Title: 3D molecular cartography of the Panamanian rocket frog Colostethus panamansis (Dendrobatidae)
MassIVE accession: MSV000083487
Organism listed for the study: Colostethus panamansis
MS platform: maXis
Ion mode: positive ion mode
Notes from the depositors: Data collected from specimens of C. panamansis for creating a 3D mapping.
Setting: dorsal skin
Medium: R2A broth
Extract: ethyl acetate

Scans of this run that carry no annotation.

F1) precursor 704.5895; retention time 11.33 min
{"mz": [95.093, 121.109, 233.251, 294.301, 299.094, 313.303, 561.531, 563.558, 564.558, 565.560],
 "intensity": [6, 10, 6, 7, 5, 5, 7, 100, 37, 15]}

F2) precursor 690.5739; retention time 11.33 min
{"mz": [123.130, 280.294, 285.149, 313.302, 325.159, 547.525, 548.526, 549.542, 550.553, 551.559],
 "intensity": [6, 15, 6, 11, 5, 23, 9, 100, 34, 27]}

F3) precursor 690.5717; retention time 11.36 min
{"mz": [149.145, 211.103, 237.245, 239.259, 313.305, 547.520, 548.530, 549.535, 550.542, 551.550],
 "intensity": [7, 11, 11, 9, 8, 18, 12, 100, 38, 39]}

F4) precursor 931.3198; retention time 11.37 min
{"mz": [300.084, 355.103, 356.107, 357.101, 358.099, 361.054, 372.141, 431.128, 929.315, 931.315],
 "intensity": [24, 29, 39, 46, 24, 31, 19, 25, 100, 94]}

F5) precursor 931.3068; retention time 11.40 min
{"mz": [223.081, 299.089, 355.103, 356.104, 357.104, 358.101, 361.060, 371.134, 929.307, 931.311],
 "intensity": [18, 24, 26, 37, 50, 17, 26, 19, 100, 56]}

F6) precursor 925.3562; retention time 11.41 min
{"mz": [223.084, 285.039, 299.090, 355.104, 356.104, 357.103, 359.062, 371.135, 372.138, 429.129],
 "intensity": [18, 15, 35, 100, 29, 20, 45, 34, 19, 33]}

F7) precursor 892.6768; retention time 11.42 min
{"mz": [239.118, 304.114, 359.064, 429.125, 589.572, 590.575, 591.582, 593.567, 808.613, 874.666],
 "intensity": [10, 8, 7, 4, 100, 35, 8, 6, 4, 4]}

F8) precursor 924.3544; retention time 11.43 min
{"mz": [223.083, 299.090, 355.103, 356.104, 357.102, 359.063, 371.136, 372.138, 429.127, 430.130],
 "intensity": [21, 41, 100, 33, 16, 40, 40, 15, 31, 14]}

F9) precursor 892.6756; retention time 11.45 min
{"mz": [167.069, 188.111, 220.056, 225.060, 355.098, 429.122, 589.573, 590.580, 591.584, 808.633],
 "intensity": [8, 7, 10, 8, 10, 7, 100, 48, 11, 7]}

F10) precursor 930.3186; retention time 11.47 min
{"mz": [299.092, 355.101, 356.103, 357.101, 358.100, 359.066, 361.058, 371.135, 431.127, 930.311],
 "intensity": [39, 92, 63, 62, 30, 36, 37, 34, 36, 100]}

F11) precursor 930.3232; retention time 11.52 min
{"mz": [299.093, 301.087, 355.102, 356.105, 357.101, 358.101, 361.057, 372.137, 373.133, 431.130],
 "intensity": [37, 36, 100, 84, 91, 37, 40, 36, 48, 37]}

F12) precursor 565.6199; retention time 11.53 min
{"mz": [123.096, 281.320, 282.303, 285.166, 299.332, 309.355, 310.340, 311.344, 320.260, 519.321],
 "intensity": [8, 13, 100, 9, 19, 11, 77, 22, 8, 8]}

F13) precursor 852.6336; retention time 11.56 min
{"mz": [152.081, 206.121, 220.058, 268.089, 355.105, 356.099, 549.539, 550.547, 551.549, 569.309],
 "intensity": [6, 7, 8, 6, 12, 7, 100, 21, 13, 5]}

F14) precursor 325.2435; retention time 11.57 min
{"mz": [95.093, 109.077, 146.096, 169.100, 193.021, 219.226, 280.211, 301.772, 305.263, 325.242],
 "intensity": [6, 9, 5, 5, 6, 5, 9, 7, 5, 100]}

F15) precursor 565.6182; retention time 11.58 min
{"mz": [281.319, 282.305, 283.308, 299.325, 310.339, 311.342, 325.245, 327.367, 563.434, 563.459],
 "intensity": [11, 100, 22, 8, 82, 16, 6, 17, 8, 7]}

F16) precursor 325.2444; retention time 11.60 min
{"mz": [151.104, 153.077, 159.135, 165.106, 184.074, 193.143, 202.109, 236.154, 280.176, 325.245],
 "intensity": [5, 3, 4, 5, 9, 3, 4, 4, 5, 100]}

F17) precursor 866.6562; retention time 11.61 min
{"mz": [220.058, 286.096, 304.108, 554.059, 555.062, 563.555, 564.557, 565.559, 782.615, 783.608],
 "intensity": [9, 6, 8, 19, 5, 100, 35, 14, 4, 4]}

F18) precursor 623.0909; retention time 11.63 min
{"mz": [331.996, 394.026, 414.032, 416.030, 456.046, 476.057, 478.052, 540.076, 541.080, 558.090],
 "intensity": [12, 17, 14, 15, 19, 19, 34, 100, 13, 37]}

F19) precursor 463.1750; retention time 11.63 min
{"mz": [167.076, 223.093, 225.073, 226.072, 227.056, 281.090, 283.070, 285.051, 299.101, 300.102],
 "intensity": [13, 47, 74, 21, 12, 19, 12, 13, 100, 25]}

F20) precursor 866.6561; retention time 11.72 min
{"mz": [97.115, 188.123, 239.275, 286.115, 304.136, 532.383, 554.102, 563.596, 564.601, 565.596],
 "intensity": [5, 6, 5, 5, 5, 5, 10, 100, 58, 11]}

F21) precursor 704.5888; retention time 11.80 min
{"mz": [233.265, 239.279, 294.333, 299.111, 355.129, 356.129, 359.093, 561.576, 563.594, 564.599],
 "intensity": [13, 6, 9, 11, 21, 10, 10, 9, 100, 42]}

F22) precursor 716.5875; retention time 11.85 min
{"mz": [135.133, 211.115, 237.261, 280.296, 339.340, 563.592, 575.594, 576.602, 577.608, 578.609],
 "intensity": [8, 6, 6, 6, 6, 9, 100, 28, 49, 12]}

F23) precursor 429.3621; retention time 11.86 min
{"mz": [112.099, 137.090, 165.154, 175.169, 185.147, 245.262, 273.183, 387.253, 427.304, 427.370],
 "intensity": [61, 100, 61, 72, 56, 76, 70, 79, 69, 85]}

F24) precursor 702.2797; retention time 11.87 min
{"mz": [223.099, 285.055, 299.108, 355.128, 356.127, 359.084, 371.161, 429.153, 563.590, 564.599],
 "intensity": [59, 37, 59, 87, 36, 55, 21, 25, 100, 22]}

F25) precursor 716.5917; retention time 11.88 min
{"mz": [123.138, 135.142, 179.205, 237.259, 308.340, 346.237, 575.594, 576.598, 577.612, 578.622],
 "intensity": [7, 12, 7, 11, 10, 8, 100, 48, 52, 19]}

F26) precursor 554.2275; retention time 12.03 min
{"mz": [223.097, 224.096, 225.076, 285.053, 299.107, 300.106, 355.122, 356.122, 357.120, 371.157],
 "intensity": [87, 19, 94, 63, 91, 27, 100, 33, 18, 18]}

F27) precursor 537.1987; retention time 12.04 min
{"mz": [223.096, 225.076, 281.336, 282.319, 283.329, 285.066, 299.354, 355.125, 371.161, 461.356],
 "intensity": [14, 27, 21, 100, 11, 14, 15, 42, 13, 12]}

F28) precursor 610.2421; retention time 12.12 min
{"mz": [167.080, 221.117, 239.130, 285.052, 299.106, 355.122, 356.123, 357.120, 401.043, 419.058],
 "intensity": [29, 14, 52, 39, 46, 100, 32, 18, 14, 18]}

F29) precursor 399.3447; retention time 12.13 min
{"mz": [117.977, 142.959, 152.121, 168.174, 250.101, 282.178, 291.213, 300.170, 336.277, 397.348],
 "intensity": [13, 14, 13, 12, 14, 12, 16, 18, 100, 16]}

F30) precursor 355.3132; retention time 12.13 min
{"mz": [101.116, 139.135, 140.122, 153.150, 194.145, 251.089, 253.191, 308.175, 311.254, 312.226],
 "intensity": [69, 63, 66, 70, 74, 65, 62, 85, 100, 94]}

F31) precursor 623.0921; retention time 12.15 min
{"mz": [332.007, 394.028, 414.035, 416.031, 456.055, 476.064, 478.062, 540.083, 541.089, 558.099],
 "intensity": [12, 19, 12, 15, 23, 17, 32, 100, 12, 39]}

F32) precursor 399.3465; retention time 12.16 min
{"mz": [178.178, 181.110, 209.116, 274.074, 291.217, 292.207, 301.192, 336.279, 337.282, 397.347],
 "intensity": [55, 53, 50, 57, 50, 71, 51, 85, 60, 100]}

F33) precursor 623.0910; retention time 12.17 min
{"mz": [332.004, 394.026, 414.038, 416.034, 456.052, 476.062, 478.056, 540.086, 541.090, 558.097],
 "intensity": [12, 31, 24, 16, 19, 17, 39, 100, 21, 27]}

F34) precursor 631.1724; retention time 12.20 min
{"mz": [167.082, 225.071, 285.052, 299.105, 300.111, 355.125, 356.121, 357.121, 359.074, 373.142],
 "intensity": [30, 20, 36, 63, 25, 100, 22, 23, 24, 20]}

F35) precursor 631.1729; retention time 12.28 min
{"mz": [223.097, 225.081, 285.049, 287.052, 299.100, 355.121, 356.126, 357.123, 359.080, 415.318],
 "intensity": [51, 34, 23, 30, 81, 100, 46, 26, 27, 24]}

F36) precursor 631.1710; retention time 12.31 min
{"mz": [223.098, 224.095, 225.084, 226.071, 285.051, 299.103, 355.116, 357.134, 359.076, 371.157],
 "intensity": [77, 30, 45, 37, 73, 99, 100, 38, 34, 37]}

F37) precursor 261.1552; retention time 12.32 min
{"mz": [114.072, 147.075, 156.122, 157.089, 157.128, 181.108, 185.023, 188.099, 214.244, 220.206],
 "intensity": [97, 84, 62, 65, 85, 44, 52, 48, 52, 100]}

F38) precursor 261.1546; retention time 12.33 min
{"mz": [110.082, 153.092, 175.106, 182.087, 189.138, 215.158, 218.146, 218.217, 220.217, 259.135],
 "intensity": [88, 79, 71, 92, 92, 74, 73, 74, 90, 100]}

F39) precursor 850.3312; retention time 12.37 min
{"mz": [223.096, 285.054, 299.105, 355.119, 356.124, 357.116, 359.079, 371.154, 373.140, 429.147],
 "intensity": [18, 18, 47, 100, 47, 17, 37, 32, 16, 34]}

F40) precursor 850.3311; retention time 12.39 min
{"mz": [223.093, 285.047, 299.106, 355.121, 356.120, 357.118, 359.081, 371.155, 373.142, 429.150],
 "intensity": [18, 16, 27, 100, 39, 17, 29, 18, 18, 16]}

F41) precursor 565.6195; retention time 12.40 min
{"mz": [197.159, 282.319, 283.323, 299.347, 309.369, 310.353, 311.365, 327.386, 328.391, 563.478],
 "intensity": [11, 75, 17, 13, 8, 100, 16, 19, 13, 9]}

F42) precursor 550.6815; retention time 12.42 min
{"mz": [133.083, 141.085, 223.092, 225.069, 263.110, 273.159, 295.323, 300.972, 504.218, 508.317],
 "intensity": [100, 85, 77, 94, 79, 88, 79, 77, 85, 98]}

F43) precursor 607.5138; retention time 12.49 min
{"mz": [167.079, 239.129, 285.051, 299.104, 355.121, 356.122, 373.134, 415.095, 419.055, 489.126],
 "intensity": [12, 31, 14, 29, 100, 19, 9, 11, 9, 6]}

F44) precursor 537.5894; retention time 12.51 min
{"mz": [183.046, 252.133, 259.138, 281.331, 282.318, 283.325, 299.350, 461.332, 462.340, 485.367],
 "intensity": [4, 4, 5, 20, 100, 22, 12, 11, 4, 4]}

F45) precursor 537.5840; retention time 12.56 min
{"mz": [281.334, 282.318, 283.323, 299.352, 303.057, 461.336, 485.375],
 "intensity": [24, 100, 15, 14, 3, 3, 3]}

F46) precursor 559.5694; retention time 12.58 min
{"mz": [123.059, 124.135, 132.062, 218.014, 240.128, 282.180, 300.035, 343.208, 357.194, 396.174],
 "intensity": [67, 79, 68, 100, 64, 64, 74, 63, 71, 64]}

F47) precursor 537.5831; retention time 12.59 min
{"mz": [191.169, 259.139, 281.333, 282.318, 283.322, 285.085, 299.346, 300.348, 461.339, 485.383],
 "intensity": [3, 4, 17, 100, 25, 4, 26, 4, 3, 3]}

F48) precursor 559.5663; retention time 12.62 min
{"mz": [107.066, 120.096, 179.092, 223.123, 246.116, 279.198, 284.133, 516.388, 557.474, 557.517],
 "intensity": [64, 71, 58, 67, 70, 65, 58, 63, 70, 100]}

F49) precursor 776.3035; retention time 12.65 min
{"mz": [223.093, 225.082, 285.053, 299.102, 355.121, 356.118, 357.114, 359.077, 371.156, 429.154],
 "intensity": [28, 20, 23, 49, 100, 26, 23, 37, 27, 19]}

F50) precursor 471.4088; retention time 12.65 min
{"mz": [116.085, 123.062, 147.137, 165.078, 205.123, 254.041, 287.188, 327.185, 427.197, 469.274],
 "intensity": [44, 38, 40, 45, 39, 51, 38, 37, 36, 100]}

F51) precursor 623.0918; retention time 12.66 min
{"mz": [394.024, 414.037, 416.028, 456.052, 476.061, 478.055, 494.070, 540.081, 541.084, 558.099],
 "intensity": [28, 18, 10, 19, 24, 37, 10, 100, 10, 30]}

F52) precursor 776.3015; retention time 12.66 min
{"mz": [223.093, 285.051, 299.105, 355.120, 356.120, 357.123, 359.081, 360.080, 371.152, 429.149],
 "intensity": [35, 34, 64, 100, 68, 23, 42, 24, 41, 35]}

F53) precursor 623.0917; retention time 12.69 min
{"mz": [332.000, 352.012, 394.028, 414.033, 416.031, 456.048, 476.061, 478.056, 540.081, 558.097],
 "intensity": [15, 12, 13, 26, 18, 23, 23, 35, 100, 29]}

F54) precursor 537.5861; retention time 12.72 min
{"mz": [281.333, 282.318, 283.324, 299.344, 300.351],
 "intensity": [14, 100, 19, 13, 3]}

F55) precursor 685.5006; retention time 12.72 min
{"mz": [133.103, 181.011, 225.079, 299.122, 301.107, 496.327, 553.426, 608.481, 609.494, 682.361],
 "intensity": [35, 38, 100, 40, 38, 39, 46, 38, 66, 41]}

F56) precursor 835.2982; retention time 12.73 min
{"mz": [223.095, 299.103, 355.120, 356.126, 357.119, 359.081, 360.076, 371.148, 429.148, 445.188],
 "intensity": [37, 54, 100, 32, 17, 41, 22, 40, 22, 21]}

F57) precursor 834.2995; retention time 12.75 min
{"mz": [223.095, 225.075, 281.092, 285.052, 299.103, 355.120, 356.121, 357.117, 371.155, 429.150],
 "intensity": [34, 33, 19, 22, 63, 100, 33, 25, 44, 29]}

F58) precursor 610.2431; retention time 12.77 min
{"mz": [167.079, 221.116, 239.128, 285.049, 299.103, 303.059, 355.120, 356.123, 357.119, 419.054],
 "intensity": [52, 19, 72, 50, 50, 14, 100, 36, 24, 22]}

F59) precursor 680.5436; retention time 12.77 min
{"mz": [439.266, 495.338, 496.340, 551.406, 552.415, 591.352, 607.475, 608.478, 663.545, 664.544],
 "intensity": [27, 91, 21, 100, 27, 7, 80, 40, 33, 23]}

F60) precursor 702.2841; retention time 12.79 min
{"mz": [223.093, 225.074, 299.106, 300.100, 355.120, 356.120, 359.077, 360.075, 371.156, 429.142],
 "intensity": [32, 25, 55, 30, 100, 42, 56, 22, 23, 20]}

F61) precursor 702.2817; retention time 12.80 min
{"mz": [223.095, 225.075, 285.051, 299.106, 300.104, 355.122, 356.119, 357.123, 359.080, 429.156],
 "intensity": [64, 50, 51, 43, 17, 100, 23, 17, 22, 20]}

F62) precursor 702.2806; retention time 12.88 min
{"mz": [223.095, 225.074, 285.050, 299.104, 355.120, 356.121, 357.119, 359.080, 371.153, 429.148],
 "intensity": [56, 26, 34, 60, 100, 44, 21, 59, 26, 26]}

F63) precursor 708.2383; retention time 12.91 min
{"mz": [223.096, 225.093, 299.106, 355.121, 356.120, 357.120, 358.119, 359.081, 374.152, 431.150],
 "intensity": [39, 23, 36, 23, 43, 100, 40, 23, 24, 27]}

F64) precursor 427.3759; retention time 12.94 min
{"mz": [156.052, 177.100, 190.940, 224.161, 268.160, 268.215, 276.216, 287.146, 298.213, 409.355],
 "intensity": [72, 100, 70, 76, 76, 74, 67, 70, 74, 75]}

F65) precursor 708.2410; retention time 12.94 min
{"mz": [299.116, 355.116, 356.117, 357.116, 358.123, 361.079, 362.067, 432.140, 607.471, 663.554],
 "intensity": [39, 36, 40, 100, 44, 33, 27, 35, 24, 33]}

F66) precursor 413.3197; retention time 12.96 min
{"mz": [133.104, 137.114, 156.123, 179.092, 262.063, 269.132, 301.180, 309.150, 324.182, 356.342],
 "intensity": [51, 73, 70, 51, 54, 61, 100, 56, 51, 67]}

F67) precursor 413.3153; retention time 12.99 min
{"mz": [135.133, 203.103, 214.075, 253.192, 262.039, 264.170, 291.217, 301.186, 355.331, 368.294],
 "intensity": [52, 52, 59, 100, 54, 49, 55, 69, 47, 51]}

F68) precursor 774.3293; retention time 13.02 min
{"mz": [223.091, 270.281, 281.089, 285.053, 299.103, 355.121, 356.124, 359.079, 371.155, 429.143],
 "intensity": [27, 33, 21, 22, 44, 100, 31, 33, 26, 31]}

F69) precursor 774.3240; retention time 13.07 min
{"mz": [223.095, 285.048, 299.104, 300.104, 355.124, 356.121, 357.108, 359.083, 371.153, 429.153],
 "intensity": [27, 26, 44, 15, 100, 27, 14, 44, 27, 22]}

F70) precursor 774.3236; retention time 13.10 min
{"mz": [223.094, 285.048, 299.103, 355.119, 356.117, 357.114, 359.076, 371.151, 373.138, 429.148],
 "intensity": [27, 28, 45, 100, 39, 20, 47, 42, 15, 20]}

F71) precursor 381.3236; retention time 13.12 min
{"mz": [126.105, 180.126, 182.149, 234.148, 263.178, 291.215, 292.217, 335.268, 336.275, 337.278],
 "intensity": [32, 26, 28, 30, 19, 70, 20, 18, 100, 20]}

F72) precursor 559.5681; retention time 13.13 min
{"mz": [175.058, 189.122, 198.104, 297.114, 301.167, 311.099, 375.369, 405.273, 461.305, 487.471],
 "intensity": [96, 96, 96, 84, 80, 80, 86, 93, 82, 100]}

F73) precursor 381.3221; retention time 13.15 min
{"mz": [126.109, 180.126, 234.149, 236.171, 251.161, 263.170, 279.211, 291.215, 292.218, 336.277],
 "intensity": [30, 33, 21, 51, 21, 28, 23, 66, 44, 100]}

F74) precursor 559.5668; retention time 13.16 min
{"mz": [156.123, 247.093, 278.256, 289.158, 297.165, 346.127, 359.251, 360.300, 557.500, 557.540],
 "intensity": [48, 48, 48, 49, 66, 62, 50, 57, 48, 100]}

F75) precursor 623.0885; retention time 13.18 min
{"mz": [126.011, 331.994, 394.027, 416.031, 456.051, 476.065, 478.052, 540.083, 541.082, 558.093],
 "intensity": [20, 24, 42, 18, 18, 32, 39, 100, 22, 52]}

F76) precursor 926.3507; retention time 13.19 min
{"mz": [167.079, 223.095, 299.103, 355.120, 356.125, 357.121, 359.084, 360.080, 371.153, 373.145],
 "intensity": [23, 33, 33, 100, 62, 35, 51, 32, 71, 25]}

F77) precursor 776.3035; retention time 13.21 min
{"mz": [223.098, 225.084, 285.056, 299.108, 355.122, 356.128, 359.076, 371.150, 372.158, 373.134],
 "intensity": [30, 24, 19, 33, 100, 32, 52, 33, 20, 17]}

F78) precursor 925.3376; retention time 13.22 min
{"mz": [299.102, 355.115, 356.126, 357.117, 359.083, 360.077, 371.153, 429.154, 430.154, 445.192],
 "intensity": [50, 100, 35, 29, 47, 21, 81, 43, 23, 21]}

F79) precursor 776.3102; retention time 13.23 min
{"mz": [223.095, 285.048, 299.106, 355.124, 356.124, 357.126, 359.077, 371.157, 373.142, 429.150],
 "intensity": [38, 33, 59, 100, 50, 43, 58, 29, 23, 23]}

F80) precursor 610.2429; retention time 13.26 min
{"mz": [167.078, 239.132, 240.131, 267.034, 285.053, 299.107, 355.123, 356.117, 357.115, 415.096],
 "intensity": [24, 78, 25, 24, 32, 51, 100, 29, 46, 23]}

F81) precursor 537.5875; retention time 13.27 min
{"mz": [123.059, 176.095, 281.338, 282.320, 283.318, 284.320, 299.354, 300.349, 311.202, 345.164],
 "intensity": [6, 6, 13, 100, 19, 6, 12, 5, 6, 6]}

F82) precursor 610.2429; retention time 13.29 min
{"mz": [167.077, 239.129, 269.028, 285.045, 285.071, 299.102, 300.105, 355.118, 356.117, 357.118],
 "intensity": [24, 30, 15, 22, 21, 33, 17, 100, 31, 18]}

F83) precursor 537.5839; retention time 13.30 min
{"mz": [173.134, 190.037, 281.329, 282.314, 283.320, 299.349, 300.364, 311.340, 353.231, 364.187],
 "intensity": [5, 5, 20, 100, 14, 21, 8, 8, 5, 6]}

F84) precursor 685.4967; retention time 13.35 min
{"mz": [117.106, 174.022, 251.169, 267.155, 281.330, 336.082, 350.194, 361.236, 553.410, 665.570],
 "intensity": [67, 72, 53, 59, 55, 55, 59, 62, 100, 72]}

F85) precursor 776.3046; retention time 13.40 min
{"mz": [223.093, 225.070, 285.047, 299.103, 355.118, 356.119, 357.114, 359.073, 371.154, 429.153],
 "intensity": [30, 19, 29, 58, 100, 41, 33, 46, 31, 26]}

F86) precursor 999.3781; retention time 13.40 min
{"mz": [299.103, 355.121, 356.123, 357.118, 359.079, 371.151, 372.153, 373.144, 429.148, 430.146],
 "intensity": [45, 100, 35, 25, 45, 47, 19, 22, 30, 20]}

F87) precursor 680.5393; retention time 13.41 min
{"mz": [439.263, 495.330, 496.339, 551.408, 552.411, 607.476, 608.480, 609.475, 663.545, 664.548],
 "intensity": [21, 100, 21, 72, 34, 62, 26, 13, 34, 12]}

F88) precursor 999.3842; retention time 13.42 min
{"mz": [285.050, 299.104, 355.120, 356.122, 357.118, 359.079, 371.154, 372.154, 373.149, 429.151],
 "intensity": [16, 40, 100, 32, 19, 38, 50, 18, 17, 39]}

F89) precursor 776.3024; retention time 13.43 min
{"mz": [223.097, 225.081, 285.050, 299.109, 355.124, 356.124, 357.130, 359.084, 371.161, 429.151],
 "intensity": [38, 20, 26, 54, 100, 34, 18, 39, 28, 19]}

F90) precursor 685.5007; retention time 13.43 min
{"mz": [161.040, 195.125, 253.140, 254.139, 496.317, 496.344, 552.400, 553.399, 609.475, 610.464],
 "intensity": [65, 58, 57, 55, 59, 69, 54, 100, 91, 65]}

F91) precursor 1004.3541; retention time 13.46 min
{"mz": [299.103, 355.120, 356.120, 357.119, 359.078, 371.155, 372.155, 373.151, 429.145, 431.146],
 "intensity": [58, 100, 66, 88, 39, 46, 46, 57, 42, 36]}

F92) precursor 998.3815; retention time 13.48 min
{"mz": [299.105, 355.121, 356.122, 357.120, 359.081, 371.155, 372.155, 429.151, 430.149, 445.185],
 "intensity": [39, 100, 31, 20, 40, 47, 17, 38, 17, 17]}

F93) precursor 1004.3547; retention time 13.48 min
{"mz": [299.105, 355.120, 356.122, 357.119, 359.081, 361.080, 371.154, 372.156, 373.151, 431.148],
 "intensity": [43, 100, 70, 71, 48, 35, 40, 38, 46, 38]}

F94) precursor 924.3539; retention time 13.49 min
{"mz": [167.080, 239.128, 299.105, 300.106, 355.121, 356.128, 359.082, 361.078, 371.155, 429.151],
 "intensity": [33, 28, 59, 31, 100, 35, 61, 27, 47, 36]}

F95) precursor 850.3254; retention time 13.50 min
{"mz": [299.104, 341.067, 355.119, 356.120, 357.122, 359.084, 360.079, 371.161, 373.135, 429.146],
 "intensity": [43, 20, 100, 34, 22, 49, 26, 33, 23, 47]}

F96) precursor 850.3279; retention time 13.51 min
{"mz": [285.049, 297.125, 299.105, 355.119, 356.126, 357.115, 359.082, 360.085, 371.150, 429.161],
 "intensity": [29, 19, 28, 100, 49, 51, 34, 25, 31, 21]}

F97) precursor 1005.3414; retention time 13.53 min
{"mz": [299.103, 355.124, 356.123, 357.119, 358.120, 359.086, 361.080, 372.162, 373.150, 1003.400],
 "intensity": [43, 72, 82, 100, 39, 36, 39, 35, 45, 49]}

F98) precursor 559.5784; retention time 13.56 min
{"mz": [226.065, 303.197, 322.279, 323.292, 340.296, 344.075, 358.302, 534.336, 540.483, 557.304],
 "intensity": [42, 38, 100, 45, 89, 35, 35, 41, 38, 39]}

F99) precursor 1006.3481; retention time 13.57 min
{"mz": [299.109, 355.119, 356.118, 357.127, 358.124, 373.154, 374.152, 431.150, 1003.396, 1004.387],
 "intensity": [27, 47, 40, 74, 34, 46, 26, 28, 85, 100]}

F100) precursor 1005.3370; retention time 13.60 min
{"mz": [299.105, 355.119, 356.124, 357.120, 359.079, 371.156, 373.151, 374.146, 431.148, 1003.391],
 "intensity": [43, 70, 73, 100, 34, 47, 59, 46, 33, 66]}
